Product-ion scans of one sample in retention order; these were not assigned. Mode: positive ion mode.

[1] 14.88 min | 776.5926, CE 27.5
**intense** 184.074	652.602
**moderate** 91.954	146.983	167.056	185.077	239.096	241.092	352.062
**faint** 86.097	91.948	186.079	225.043	226.043	240.095	267.185	299.062	586.073	628.961	749.885

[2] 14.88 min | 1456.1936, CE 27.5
**intense** 652.603	776.591
**moderate** 146.981	271.207	283.275	579.585	653.607	777.594	835.665	1287.713

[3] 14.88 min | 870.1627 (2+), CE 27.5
**intense** 184.074
**moderate** 141.072	268.289	299.093	748.713	770.820	985.236	1447.155

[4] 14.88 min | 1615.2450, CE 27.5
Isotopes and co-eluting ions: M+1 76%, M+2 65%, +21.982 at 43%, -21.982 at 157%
**intense** 184.073	652.600	776.594
**moderate** 117.751	149.795	257.639	410.307	426.608	443.072	443.145	458.787	482.319	493.454	624.648

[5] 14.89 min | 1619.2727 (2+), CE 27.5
**intense** 652.605	776.594	777.601	835.672
**moderate** 251.271	274.196	294.482	471.032	544.836	614.107	653.604	836.682	2680.069

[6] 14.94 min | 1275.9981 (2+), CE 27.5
**intense** 652.602	776.596	835.670
**moderate** 653.606	777.599	836.672
**faint** 437.300	501.936	1130.797	2365.916

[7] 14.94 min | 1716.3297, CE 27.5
**intense** 652.602	653.606	776.594	777.593	835.664
**moderate** 836.670
**faint** 146.981	258.310	602.852	1308.796

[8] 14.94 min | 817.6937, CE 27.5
**intense** 184.074
**moderate** 185.077
**faint** 86.097	186.078

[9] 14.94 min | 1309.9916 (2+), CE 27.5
**intense** 652.601	776.596	835.669
**moderate** 653.602	777.600	836.664
**faint** 194.191	232.144	232.988	296.560	324.772	485.130	652.697	776.731	916.590	1398.543	1705.699

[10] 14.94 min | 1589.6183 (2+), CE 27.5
**intense** 652.601	653.602	776.595	835.672
**moderate** 777.598	836.678	2318.061
**faint** 289.809	503.161

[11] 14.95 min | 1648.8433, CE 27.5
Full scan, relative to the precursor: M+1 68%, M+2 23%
**intense** 652.602	776.595
**moderate** 835.669
**faint** 146.982	653.605	777.601	836.670

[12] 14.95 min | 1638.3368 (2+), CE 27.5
**intense** 652.601	653.607	776.594	777.603	778.604	835.678
**moderate** 409.635	464.322	836.664

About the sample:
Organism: Mus musculus
Acquired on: Thermo Q Exactive Orbitrap
Study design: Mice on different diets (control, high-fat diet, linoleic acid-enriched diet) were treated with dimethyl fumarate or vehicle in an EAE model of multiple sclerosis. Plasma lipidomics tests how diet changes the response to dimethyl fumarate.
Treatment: dimethyl fumarate
Material: blood plasma
Medium: control diet
This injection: sample source: Plasma; diet: ctrl
Title: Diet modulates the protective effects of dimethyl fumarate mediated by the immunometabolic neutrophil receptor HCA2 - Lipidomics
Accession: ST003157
